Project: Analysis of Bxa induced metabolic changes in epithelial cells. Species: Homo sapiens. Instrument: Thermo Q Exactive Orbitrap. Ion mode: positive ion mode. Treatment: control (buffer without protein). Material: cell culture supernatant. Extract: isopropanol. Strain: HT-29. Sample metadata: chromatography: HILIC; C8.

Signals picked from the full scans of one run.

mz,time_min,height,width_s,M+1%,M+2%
273.160,5.95,5.2e4,2,-,-
579.427,5.95,2.2e4,3,67,-
286.177,5.95,2.1e4,8,-,-
230.248,5.96,1.0e5,4,-,-
288.124,5.96,5.3e4,3,17,-
89.507,5.96,3.1e4,2,-,-
186.222,5.96,2.7e4,5,-,-
182.081,5.96,2.6e4,3,-,-
121.966,5.97,1.3e5,3,-,-
402.358,5.98,2.3e4,6,-,-
284.332,5.98,7.8e4,5,22,-
306.002,5.98,2.8e4,5,-,-
476.063,5.98,2.5e4,15,-,-
383.197,5.98,2.1e4,4,41,-
277.090,5.99,2.0e5,5,11,-
262.038,5.99,1.9e5,5,9,4
138.066,5.99,1.3e5,2,-,-
325.039,5.99,9.4e4,14,-,-
266.075,5.99,5.0e4,4,10,-
244.093,5.99,3.0e4,4,-,-
198.080,5.99,2.6e4,4,-,-
316.332,5.99,2.2e4,4,-,-
316.310,6.00,2.5e4,3,-,-
316.311,6.00,2.2e4,5,-,-
96.056,6.00,2.0e4,6,-,-
220.069,6.01,1.7e5,6,8,-
138.066,6.01,1.7e5,4,7,-
199.085,6.01,1.4e5,6,8,-
208.170,6.01,3.5e4,6,-,-
333.320,6.01,2.2e4,15,-,-
339.207,6.02,9.0e4,4,19,-
615.456,6.02,4.9e4,3,64,-
506.208,6.02,2.1e4,6,-,-
278.020,6.02,1.9e4,4,-,-
288.120,6.02,8.5e4,5,-,-
262.008,6.03,8.6e4,4,7,-
302.039,6.03,6.3e4,4,-,-
310.101,6.03,4.1e4,5,-,-
551.017,6.03,3.0e4,5,-,-
395.168,6.03,2.0e4,4,-,-
612.939,6.03,2.0e4,5,-,-
113.964,6.03,5.8e4,4,-,-
287.889,6.03,3.0e4,2,-,-
408.788,6.03,2.7e4,3,-,-
533.298,6.04,2.3e4,3,40,-
198.092,6.04,8.1e4,5,-,-
336.218,6.04,4.9e4,3,23,-
370.041,6.04,3.0e4,14,-,-
219.001,6.05,2.1e4,10,-,-
288.299,6.05,6.2e4,5,17,-
494.813,6.05,5.1e4,2,11,-
182.190,6.05,4.6e4,5,-,-
221.096,6.07,1.5e5,5,8,6
288.281,6.07,6.9e4,4,-,-
381.080,6.07,2.9e4,5,16,-
188.152,6.08,2.1e4,5,-,-
112.050,6.08,5.1e4,1,-,-
509.292,6.08,3.4e4,3,21,-
202.180,6.09,6.2e4,5,-,-
426.213,6.09,5.9e4,4,20,-
601.440,6.09,2.0e4,4,70,-
280.191,6.09,4.6e4,6,-,-
174.185,6.09,4.3e4,5,10,-
221.046,6.09,3.1e4,4,-,-
141.959,6.10,1.1e5,2,-,-
312.196,6.10,5.6e4,2,25,-
159.969,6.10,1.9e4,2,-,-
288.281,6.11,3.5e4,4,-,-
182.985,6.12,4.0e4,2,-,-
353.129,6.12,2.9e4,8,-,-
113.964,6.12,2.5e4,3,-,-
325.113,6.12,2.3e4,10,-,-
228.098,6.13,1.5e5,4,9,-
637.469,6.13,5.0e4,4,88,-
203.139,6.13,3.7e4,6,14,-
425.179,6.13,2.0e4,5,-,-
225.160,6.14,3.4e4,6,-,-
195.036,6.14,2.8e4,44,-,-
353.106,6.14,2.3e4,2,-,-
570.087,6.14,2.0e4,8,-,-
534.349,6.14,2.0e4,5,-,-
432.281,6.15,1.1e5,5,18,-
558.307,6.15,4.2e4,4,32,-
258.109,6.15,3.9e4,4,-,-
302.269,6.15,2.8e4,41,-,-
126.066,6.15,2.2e4,4,-,-
124.087,6.15,1.1e5,5,-,-
485.200,6.15,3.0e4,3,28,-
408.788,6.16,2.1e4,2,-,-
288.299,6.16,2.1e4,5,-,-
303.884,6.16,1.4e5,2,-,-
236.939,6.16,1.2e5,3,-,-
494.812,6.16,1.1e5,2,10,-
160.043,6.16,7.4e4,21,-,-
447.055,6.16,5.2e4,21,23,-
265.112,6.16,4.7e4,4,17,-
471.796,6.16,3.7e4,1,-,-
158.961,6.16,3.5e4,2,-,-
184.986,6.16,3.1e4,2,-,-
341.223,6.16,3.0e4,3,-,-
299.890,6.16,2.8e4,2,-,-
186.956,6.16,2.3e4,2,-,-
453.786,6.16,2.1e4,3,-,-
492.817,6.16,1.9e4,2,-,-
139.988,6.17,3.0e4,2,-,-
293.855,6.17,2.3e4,2,-,-
304.133,6.17,2.1e4,2,-,-
196.170,6.18,1.9e5,15,-,-
355.123,6.18,8.0e4,22,-,-
159.092,6.19,1.2e5,4,10,-
544.078,6.19,2.3e4,5,-,-
312.326,6.20,6.4e4,10,-,-
623.453,6.20,2.7e4,3,65,-
494.361,6.20,2.0e4,3,31,-
534.122,6.20,2.0e4,4,39,-
169.986,6.20,5.8e4,4,-,-
86.060,6.20,2.3e4,4,-,-
148.004,6.20,2.3e4,4,-,-
318.149,6.21,4.6e4,2,20,-
522.096,6.21,4.2e4,4,-,-
398.994,6.21,3.6e4,8,-,-
150.058,6.21,3.4e4,4,-,-
512.102,6.22,2.1e4,5,-,-
355.935,6.23,1.3e5,7,5,-
369.384,6.23,9.5e4,3,28,-
103.956,6.23,5.8e4,6,-,-
357.968,6.23,3.3e4,8,-,-
233.915,6.23,2.7e4,4,-,-
105.954,6.23,2.6e4,6,-,-
235.913,6.23,2.3e4,4,-,-
327.207,6.23,4.8e4,4,24,-
187.999,6.23,3.6e4,6,-,-
303.884,6.24,8.2e4,2,-,-
141.959,6.24,7.4e4,2,-,-
494.812,6.24,4.5e4,2,-,-
452.034,6.24,2.1e4,18,-,-
659.482,6.24,6.0e4,3,70,-
147.984,6.24,3.6e4,6,-,-
353.104,6.24,3.4e4,12,-,-
456.885,6.24,2.6e4,4,-,-
458.883,6.24,2.3e4,5,-,-
471.796,6.24,2.0e4,2,-,-
123.964,6.25,1.6e5,6,-,-
196.170,6.25,1.9e5,2,-,-
360.150,6.25,4.7e4,16,-,-
249.135,6.27,5.9e4,4,14,-
235.079,6.27,3.0e4,7,-,-
205.068,6.27,2.0e5,3,-,-
126.066,6.27,6.4e4,3,-,-
423.064,6.27,2.5e4,6,-,-
242.114,6.27,2.0e4,3,-,-
264.096,6.28,4.9e4,3,14,-
150.128,6.28,2.8e4,4,-,-
175.119,6.28,2.2e4,8,-,-
397.081,6.29,1.4e5,26,-,-
221.092,6.29,9.0e4,4,11,-
330.166,6.29,4.4e4,6,15,-
369.218,6.29,2.2e4,4,32,-
266.173,6.29,2.2e4,10,-,-
205.068,6.29,2.0e5,5,-,-
265.082,6.29,3.2e4,4,-,-
204.065,6.29,3.0e4,3,-,-
244.061,6.29,2.3e4,6,-,-
209.103,6.29,2.2e4,3,-,-
250.178,6.31,4.9e4,18,-,-
259.202,6.31,4.8e4,3,16,-
140.143,6.31,3.1e4,4,-,-
182.985,6.31,2.4e4,2,-,-
383.116,6.31,4.5e4,5,-,-
307.100,6.31,3.1e4,5,-,-
124.087,6.32,1.2e5,9,-,-
118.086,6.32,5.5e4,96,-,-
275.009,6.32,8.2e4,6,8,-
134.032,6.32,3.4e4,3,-,-
353.105,6.32,2.6e4,11,-,-
645.466,6.32,2.4e4,4,68,-
279.988,6.32,2.1e4,6,-,-
289.101,6.32,2.0e4,3,-,-
204.056,6.33,4.6e4,6,18,-
444.223,6.33,2.4e4,4,-,-
553.460,6.33,2.0e4,6,54,-
681.495,6.34,5.3e4,4,63,-
245.075,6.35,4.8e4,4,-,-
355.202,6.35,3.2e4,3,26,-
154.086,6.36,3.3e4,6,-,-
203.081,6.36,1.1e5,45,-,-
281.096,6.36,3.9e4,15,-,-
477.021,6.36,2.5e4,16,-,-
124.087,6.37,1.4e5,3,-,-
419.063,6.37,6.8e4,18,20,-
284.165,6.37,4.8e4,3,20,-
482.325,6.37,2.6e4,3,44,-
165.113,6.38,5.7e4,19,-,-
177.102,6.38,4.5e4,4,-,-
398.084,6.38,2.5e4,28,-,-
578.375,6.38,2.2e4,4,31,-
353.106,6.38,2.1e4,4,-,-
372.202,6.39,2.1e5,4,21,-
476.307,6.39,1.3e5,5,23,-
198.149,6.39,2.9e4,20,-,-
